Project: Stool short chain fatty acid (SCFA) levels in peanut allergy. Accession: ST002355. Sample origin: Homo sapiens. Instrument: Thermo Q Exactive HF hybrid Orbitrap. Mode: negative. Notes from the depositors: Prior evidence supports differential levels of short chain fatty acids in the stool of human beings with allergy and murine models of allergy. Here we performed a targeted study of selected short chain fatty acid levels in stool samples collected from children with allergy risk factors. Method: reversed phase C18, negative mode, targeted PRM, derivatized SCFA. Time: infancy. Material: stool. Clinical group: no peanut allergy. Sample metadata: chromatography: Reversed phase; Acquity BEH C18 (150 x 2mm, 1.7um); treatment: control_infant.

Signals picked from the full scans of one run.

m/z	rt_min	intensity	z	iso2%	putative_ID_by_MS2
199.0584	4.02	4.5e4	-	-
156.9868	4.02	3.5e4	-	-
157.0498	4.02	2.8e4	-	-
225.1071	4.02	2.5e6	1	-
222.0883	4.02	1.4e6	1	-	C10H12N3O3-
236.1040	4.02	1.1e6	1	-
245.1606	4.02	9.4e5	1	-
239.1228	4.02	8.5e5	1	-
215.0095	4.02	5.8e5	-	-
158.0815	4.02	1.3e5	-	-
233.1548	4.02	1.2e5	-	-
162.0189	4.02	1.2e5	-	-
244.1543	4.02	1.2e5	-	-
339.1003	4.02	5.6e4	1	-
171.0193	4.02	4.7e4	-	-
207.0508	4.02	4.5e4	-	-
156.0658	4.02	4.0e4	-	-
172.0973	4.02	3.4e4	-	-
336.0817	4.02	2.9e4	-	-
189.0876	4.02	2.7e4	-	-
350.0973	4.02	2.5e4	-	-
311.0691	4.02	2.5e4	-	-
197.0755	4.03	1.2e6	1	-
213.1039	4.03	1.0e6	1	-
194.0567	4.03	9.9e5	1	-
208.0724	4.03	6.7e5	1	-
180.0409	4.03	3.0e5	1	-
164.0346	4.03	3.0e4	-	-
226.1042	4.03	2.7e4	-	-
190.9280	4.04	2.7e6	1	1
258.9161	4.04	6.6e5	1	-
188.9327	4.04	1.6e5	-	-
240.9108	4.04	1.1e5	-	-
336.8592	4.04	1.1e5	-	-
191.9285	4.04	6.8e4	-	-
320.8866	4.04	6.2e4	-	-
308.8641	4.04	4.5e4	-	-
256.9207	4.04	4.5e4	-	-
404.8464	4.04	3.0e4	-	-
188.9487	4.04	3.0e4	-	-
